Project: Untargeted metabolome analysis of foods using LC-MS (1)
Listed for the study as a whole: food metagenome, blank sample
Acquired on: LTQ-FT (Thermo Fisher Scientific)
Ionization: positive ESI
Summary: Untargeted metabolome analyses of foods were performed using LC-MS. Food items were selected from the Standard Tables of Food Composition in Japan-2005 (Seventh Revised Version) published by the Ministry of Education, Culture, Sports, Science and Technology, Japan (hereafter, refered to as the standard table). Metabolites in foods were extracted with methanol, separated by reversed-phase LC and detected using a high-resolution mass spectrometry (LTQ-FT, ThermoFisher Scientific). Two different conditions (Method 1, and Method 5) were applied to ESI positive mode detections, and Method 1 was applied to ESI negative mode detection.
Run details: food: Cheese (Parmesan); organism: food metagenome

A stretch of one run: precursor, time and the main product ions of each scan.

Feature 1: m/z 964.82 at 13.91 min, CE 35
very strong, above 50% of base peak: 832.70 / 835.09 | strong, 15-50%: 814.22 / 815.05 / 823.81 / 826.08 / 833.38 / 836.31 / 849.19 / 870.09 / 899.91 / 905.83 / 919.26 / 928.14 / 929.24 | medium, 4-15%: 485.96 / 521.86 / 686.45 / 694.11 / 720.64 / 744.68 / 788.94 / 805.21 / 866.43 / 889.95 / 911.40 / 925.85 / 946.38

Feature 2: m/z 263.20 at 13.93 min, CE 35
very strong, above 50% of base peak: 199.26 / 201.06 / 221.99 / 245.07 | strong, 15-50%: 134.97 / 166.01 / 172.91 / 197.07 / 217.29 / 226.89 / 230.89 / 246.14 | medium, 4-15%: 133.92 / 173.96 / 190.92 / 218.29 / 219.03 / 228.25 / 240.29 | weak, below 4%: 85.01 / 235.18

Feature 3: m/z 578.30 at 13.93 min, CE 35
very strong, above 50% of base peak: 447.02 | medium, 4-15%: 448.13 / 487.21 / 505.21 | weak, below 4%: 374.18 / 449.15 / 559.21 / 560.27

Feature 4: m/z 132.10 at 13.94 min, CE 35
very strong, above 50% of base peak: 85.98

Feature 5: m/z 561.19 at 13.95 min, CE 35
very strong, above 50% of base peak: 471.26 / 489.28 | strong, 15-50%: 358.20 / 543.36 | medium, 4-15%: 268.10 | weak, below 4%: 244.19 / 453.25 / 472.34

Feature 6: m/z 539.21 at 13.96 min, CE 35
very strong, above 50% of base peak: 521.10 | medium, 4-15%: 204.06 / 318.10 / 336.07 / 431.09 | weak, below 4%: 209.98 / 413.13

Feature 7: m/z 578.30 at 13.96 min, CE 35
very strong, above 50% of base peak: 447.06 | medium, 4-15%: 487.26 | weak, below 4%: 271.98 / 448.22 / 449.18 / 505.29 / 506.38 / 559.28

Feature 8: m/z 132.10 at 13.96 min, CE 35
very strong, above 50% of base peak: 85.93

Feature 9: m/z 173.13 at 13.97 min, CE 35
very strong, above 50% of base peak: 127.07 | strong, 15-50%: 116.08 / 129.73 / 131.95 / 154.89 | medium, 4-15%: 69.80 / 86.05 / 89.90 / 125.96 / 128.01 | weak, below 4%: 98.96 / 112.07

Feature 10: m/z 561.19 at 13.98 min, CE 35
very strong, above 50% of base peak: 471.25 / 489.23 | strong, 15-50%: 268.14 / 358.25 / 543.27 | weak, below 4%: 244.16 / 453.28

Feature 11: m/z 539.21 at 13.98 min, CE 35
very strong, above 50% of base peak: 521.09 | medium, 4-15%: 204.08 / 318.07 / 336.10 / 431.08 | weak, below 4%: 413.19

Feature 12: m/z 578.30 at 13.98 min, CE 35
very strong, above 50% of base peak: 447.03 | medium, 4-15%: 487.23 / 505.27 | weak, below 4%: 374.15 / 448.02 / 449.15 / 559.16 / 560.17

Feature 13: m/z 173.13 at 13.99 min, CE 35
very strong, above 50% of base peak: 127.05 / 154.88 | strong, 15-50%: 101.02 / 115.85 / 145.13 / 155.89 | medium, 4-15%: 69.83 / 84.13 / 86.94 / 112.16 / 125.05 / 128.24 / 136.37 / 163.81 | weak, below 4%: 87.89 / 97.73 / 113.16 / 126.08

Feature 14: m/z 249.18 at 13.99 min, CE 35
very strong, above 50% of base peak: 231.07 | medium, 4-15%: 133.02 / 133.97 / 160.07 / 177.04 / 187.10 / 191.02 / 232.00 | weak, below 4%: 119.89 / 141.95 / 152.08 / 203.27 / 213.00 / 215.11

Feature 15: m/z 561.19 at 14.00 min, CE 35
very strong, above 50% of base peak: 471.28 / 489.27 | strong, 15-50%: 268.14 / 358.21 / 543.26 | weak, below 4%: 369.17 / 453.13 / 472.23

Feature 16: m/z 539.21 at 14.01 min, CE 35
very strong, above 50% of base peak: 521.10 | medium, 4-15%: 318.13 / 336.10 / 431.09 | weak, below 4%: 204.11 / 210.12

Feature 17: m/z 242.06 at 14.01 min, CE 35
very strong, above 50% of base peak: 124.02 / 170.05 / 224.10 | strong, 15-50%: 151.97 / 196.01 / 225.14 | medium, 4-15%: 112.95 | weak, below 4%: 151.03

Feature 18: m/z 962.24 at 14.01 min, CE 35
very strong, above 50% of base peak: 596.67 / 695.53 / 830.48 / 896.21 / 926.13 | strong, 15-50%: 616.72 / 658.28 / 666.58 / 684.56 / 702.26 / 702.88 / 719.74 / 831.15 / 869.98 / 871.72 / 897.06 / 903.45 / 918.00 / 945.07 | medium, 4-15%: 578.89 / 823.98 / 846.19 / 916.11

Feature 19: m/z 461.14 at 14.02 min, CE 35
very strong, above 50% of base peak: 242.12 | medium, 4-15%: 344.27 | weak, below 4%: 176.10 / 329.16 / 330.08 / 332.22 / 346.22 / 371.41 / 402.57 / 425.02 / 443.39

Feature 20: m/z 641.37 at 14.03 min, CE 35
very strong, above 50% of base peak: 379.39 | strong, 15-50%: 361.33 / 364.25 / 382.33 / 400.31 | medium, 4-15%: 221.15 / 235.18 / 251.26 / 263.26 / 343.34 / 351.42 / 362.43 / 510.20 / 513.40 / 523.44 / 583.25 / 623.44 | weak, below 4%: 224.36 / 233.25 / 344.45 / 458.45 / 476.33 / 605.14

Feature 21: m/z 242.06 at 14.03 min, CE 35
very strong, above 50% of base peak: 169.95 / 223.98 | strong, 15-50%: 123.97 / 152.00 / 225.14 | medium, 4-15%: 113.00 / 196.10 | weak, below 4%: 174.17 / 214.37

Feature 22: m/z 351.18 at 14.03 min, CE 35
very strong, above 50% of base peak: 220.00 / 221.02 | medium, 4-15%: 132.19 / 133.01 / 263.00 / 308.23 | weak, below 4%: 147.90 / 202.50 / 254.21 / 280.25 / 287.14 / 294.08

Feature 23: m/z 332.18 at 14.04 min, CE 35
very strong, above 50% of base peak: 132.01 / 286.17 / 314.14 | strong, 15-50%: 201.01 / 296.09 | medium, 4-15%: 177.12 / 190.97 / 211.81 / 216.12 / 219.23 / 243.13 / 245.97 / 259.93 / 269.05 / 272.29 / 288.21 / 302.64 / 304.05 / 315.05 | weak, below 4%: 130.13 / 149.94 / 163.96 / 199.14 / 208.54 / 215.23 / 242.11 / 275.11 / 285.32

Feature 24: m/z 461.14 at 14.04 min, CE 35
very strong, above 50% of base peak: 242.03 | strong, 15-50%: 329.16 / 443.08 | medium, 4-15%: 176.04 / 314.05 / 330.24 / 331.98 / 345.07 / 346.41 / 371.21 / 403.18 / 425.23 / 429.47 | weak, below 4%: 234.88 / 243.13 / 285.14 / 286.02 / 287.33 / 345.79 / 347.03 / 353.28 / 370.14 / 383.18 / 401.27 / 426.22 / 441.40 / 444.22 / 452.57

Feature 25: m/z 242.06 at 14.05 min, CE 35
very strong, above 50% of base peak: 169.95 / 224.02 | strong, 15-50%: 123.87 / 151.96 / 225.13 | medium, 4-15%: 112.86 | weak, below 4%: 196.06

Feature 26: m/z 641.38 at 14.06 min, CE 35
very strong, above 50% of base peak: 379.31 | strong, 15-50%: 361.32 / 364.27 / 382.34 / 400.33 | medium, 4-15%: 221.24 / 235.25 / 251.06 / 263.17 / 343.27 / 351.27 / 362.33 / 513.38 / 583.17 / 623.36 | weak, below 4%: 344.19 / 476.50 / 510.16 / 523.37 / 605.17 / 606.27

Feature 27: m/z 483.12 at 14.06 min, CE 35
very strong, above 50% of base peak: 264.06 | medium, 4-15%: 351.96

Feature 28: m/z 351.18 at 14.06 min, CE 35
very strong, above 50% of base peak: 220.06 / 221.11 | strong, 15-50%: 209.33 / 235.91 / 254.20 / 255.32 / 292.12 / 308.03 / 316.06 / 334.24 | medium, 4-15%: 129.40 / 147.10 / 176.17 / 201.15 / 215.31 / 241.24 / 262.10 / 277.06 / 281.16 / 294.09 / 295.06 / 297.16 / 312.95 / 315.40 / 335.32 | weak, below 4%: 242.13 / 279.21 / 327.17

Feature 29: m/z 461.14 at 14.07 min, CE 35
very strong, above 50% of base peak: 242.09 | strong, 15-50%: 329.10 / 425.30 / 442.99 | medium, 4-15%: 260.28 / 332.08 / 345.22 / 371.11 / 403.21 / 424.53 | weak, below 4%: 176.09 / 241.19 / 243.60 / 286.42 / 314.17 / 330.13 / 346.24 / 388.71 / 398.33 / 415.21 / 444.17

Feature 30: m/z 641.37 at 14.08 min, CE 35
very strong, above 50% of base peak: 379.23 | strong, 15-50%: 361.31 / 364.33 / 382.29 / 400.22 | medium, 4-15%: 221.15 / 234.48 / 235.26 / 251.20 / 263.12 / 343.33 / 351.35 / 362.29 / 510.02 / 513.30 / 523.46 / 583.16 / 623.40 | weak, below 4%: 224.13 / 233.30 / 344.37 / 458.36 / 476.29 / 606.08 / 624.48

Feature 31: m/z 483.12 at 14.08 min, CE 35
very strong, above 50% of base peak: 264.02 | weak, below 4%: 351.93

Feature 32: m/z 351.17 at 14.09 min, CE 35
very strong, above 50% of base peak: 220.04 / 221.03 | medium, 4-15%: 133.07 / 203.09 / 334.25 | weak, below 4%: 130.10 / 132.02 / 176.03 / 202.13 / 254.29 / 294.27 / 307.94 / 308.58 / 314.07 / 316.12

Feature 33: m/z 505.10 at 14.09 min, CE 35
very strong, above 50% of base peak: 286.05 | strong, 15-50%: 375.98 | medium, 4-15%: 196.02 / 374.10 / 415.05 | weak, below 4%: 267.94 / 373.31

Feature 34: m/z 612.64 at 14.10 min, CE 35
very strong, above 50% of base peak: 393.26 / 481.25 / 497.12 / 555.05 | strong, 15-50%: 437.15 / 441.73 / 459.49 / 480.43 / 482.25 / 483.13 / 495.20 / 496.00 / 546.66 / 552.10 / 552.95 / 554.18 / 566.98 / 594.23 | medium, 4-15%: 438.34 / 460.36 / 461.80 / 464.92 / 493.02 / 498.98 / 522.15 / 576.24 / 577.23 / 595.23

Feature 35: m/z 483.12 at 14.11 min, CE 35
very strong, above 50% of base peak: 264.06 | medium, 4-15%: 351.90 | weak, below 4%: 465.23

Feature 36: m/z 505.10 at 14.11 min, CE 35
very strong, above 50% of base peak: 286.06 | strong, 15-50%: 375.95 | medium, 4-15%: 196.01 / 374.01 | weak, below 4%: 373.25 / 415.04 / 487.27

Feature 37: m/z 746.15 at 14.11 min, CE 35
very strong, above 50% of base peak: 527.22 / 685.51 | strong, 15-50%: 417.21 / 524.33 / 575.77 / 581.21 / 595.33 / 628.11 / 630.06 / 656.06 / 680.19 / 680.80 / 686.33 / 687.90 / 710.42 / 727.22 | medium, 4-15%: 467.10 / 504.38 / 561.13 / 570.55 / 574.04 / 584.21 / 615.33 / 617.43 / 629.25 / 633.80 / 677.37 / 701.60

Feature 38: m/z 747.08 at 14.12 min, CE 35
very strong, above 50% of base peak: 527.39 / 543.08 / 615.23 / 711.18 | strong, 15-50%: 465.27 / 500.16 / 504.83 / 506.32 / 530.34 / 550.49 / 566.36 / 568.86 / 582.02 / 593.45 / 616.08 / 628.80 / 631.12 / 673.26 / 681.44 / 686.00 / 686.73 / 688.47 / 689.24 / 702.46 / 703.17 / 723.98 / 728.55 / 729.38

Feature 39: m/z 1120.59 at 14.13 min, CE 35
very strong, above 50% of base peak: 989.22 / 1004.16 | strong, 15-50%: 767.19 / 774.75 / 790.82 / 829.46 / 892.76 / 987.13 / 1008.02 / 1029.79 / 1084.33 | medium, 4-15%: 449.73 / 901.34 / 931.26 / 949.39 / 988.18 / 1062.08 / 1073.99

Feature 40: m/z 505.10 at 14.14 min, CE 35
very strong, above 50% of base peak: 286.04 | strong, 15-50%: 375.99 | medium, 4-15%: 195.99 | weak, below 4%: 267.98 / 373.10 / 415.10 / 487.10

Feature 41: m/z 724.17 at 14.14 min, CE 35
very strong, above 50% of base peak: 505.09 | strong, 15-50%: 592.99 | medium, 4-15%: 311.51 / 502.25 / 558.22 / 559.25 / 573.31 / 592.03 / 594.26 / 608.02 / 610.93 / 625.60 / 649.89 / 665.86 / 680.68 | weak, below 4%: 357.15 / 494.83 / 501.02 / 503.36 / 513.29 / 523.25 / 541.89 / 553.54 / 571.08 / 606.24 / 614.70 / 685.91 / 706.49

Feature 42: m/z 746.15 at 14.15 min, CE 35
very strong, above 50% of base peak: 527.17 | strong, 15-50%: 387.61 / 581.15 / 584.37 / 628.12 / 644.20 / 648.39 / 674.11 / 685.41 / 686.45 / 687.53 / 688.42 / 700.67 / 709.75 | medium, 4-15%: 523.87 / 525.32 / 526.28 / 573.64 / 591.97 / 600.39 / 614.18 / 615.25 / 630.03 / 645.44 / 653.35 / 661.27 / 707.56 / 715.58

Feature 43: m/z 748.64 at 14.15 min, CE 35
very strong, above 50% of base peak: 529.03 | strong, 15-50%: 527.22 / 549.14 / 616.94 / 689.47 | medium, 4-15%: 486.48 / 543.10 / 550.16 / 567.30 / 583.47 / 602.07 / 603.05 / 617.72 / 619.22 / 633.38 / 638.03 / 658.04 / 675.25 / 682.44 / 688.09 / 690.37 / 691.43 / 702.99 / 705.21 / 709.62 / 712.06 / 718.43 / 730.68

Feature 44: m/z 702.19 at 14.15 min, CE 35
very strong, above 50% of base peak: 483.23 | strong, 15-50%: 549.29 / 550.26 / 570.51 / 628.87 / 656.98 | medium, 4-15%: 233.68 / 375.31 / 535.89 / 537.51 / 571.15 / 635.68 / 644.66 / 656.08 / 666.19 / 683.73 / 685.70 | weak, below 4%: 439.11 / 473.27 / 536.77

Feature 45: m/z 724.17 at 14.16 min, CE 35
very strong, above 50% of base peak: 505.17 | strong, 15-50%: 502.46 / 593.25 / 705.63 | medium, 4-15%: 403.43 / 474.10 / 501.09 / 512.16 / 535.37 / 559.03 / 572.80 / 585.24 / 592.20 / 598.39 / 607.44 / 608.13 / 609.45 / 611.58 / 612.97 / 626.48 / 664.07 / 687.79 | weak, below 4%: 463.06 / 503.29 / 614.31 / 627.41 / 666.22 / 706.42

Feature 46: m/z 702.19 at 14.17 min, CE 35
very strong, above 50% of base peak: 483.17 / 549.29 / 571.21 | strong, 15-50%: 537.02 / 629.27 / 633.09 / 636.27 / 645.86 | medium, 4-15%: 264.20 / 462.37 / 477.37 / 482.50 / 551.13 / 570.54 / 572.83 / 584.01 / 585.88 / 587.02 / 590.32 / 593.75 / 599.94 / 605.22 / 612.12 / 644.22 / 656.36 / 666.22 / 679.44 / 684.49

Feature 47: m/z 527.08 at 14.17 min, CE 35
very strong, above 50% of base peak: 398.09 | medium, 4-15%: 286.13 / 437.17 / 509.20

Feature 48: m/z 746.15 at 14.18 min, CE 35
very strong, above 50% of base peak: 527.12 / 685.56 | strong, 15-50%: 580.81 / 615.32 / 630.02 / 686.47 / 687.94 / 709.99 | medium, 4-15%: 398.35 / 487.46 / 490.46 / 505.20 / 525.17 / 549.11 / 565.56 / 570.29 / 586.54 / 592.18 / 592.93 / 599.70 / 614.59 / 631.14 / 644.19 / 655.33 / 664.09 / 671.34 / 702.26 / 726.33

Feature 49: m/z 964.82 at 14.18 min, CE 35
very strong, above 50% of base peak: 799.10 / 813.14 / 833.27 / 834.22 / 946.40 | strong, 15-50%: 486.33 / 685.59 / 703.88 / 745.41 / 781.26 / 787.46 / 812.38 / 817.30 / 875.31 / 891.20 / 893.51 / 904.08 / 906.13 / 919.75 / 926.28 / 928.15 / 945.03 | medium, 4-15%: 613.62 / 793.75 / 816.03 / 824.24 / 831.87 / 906.90

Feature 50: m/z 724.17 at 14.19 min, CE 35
very strong, above 50% of base peak: 505.20 | strong, 15-50%: 559.23 / 592.13 / 593.19 | medium, 4-15%: 502.09 / 504.41 / 549.23 / 550.21 / 591.11 / 595.19 / 607.46 / 608.21 / 614.13 / 633.23 / 705.12 / 706.62 | weak, below 4%: 297.94 / 376.22 / 459.30 / 480.31 / 572.86 / 583.23 / 594.20 / 658.83 / 666.33 / 686.10 / 688.28

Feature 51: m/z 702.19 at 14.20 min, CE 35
very strong, above 50% of base peak: 483.12 / 549.14 / 571.06 | strong, 15-50%: 537.14 / 570.31 / 586.13 / 587.53 / 644.28 / 666.05 / 684.01 | medium, 4-15%: 374.14 / 461.13 / 482.11 / 488.53 / 498.22 / 527.56 / 550.37 / 551.21 / 552.69 / 569.45 / 572.12 / 597.51 / 607.02 / 612.02 / 630.63 / 643.35 / 682.17 / 684.65
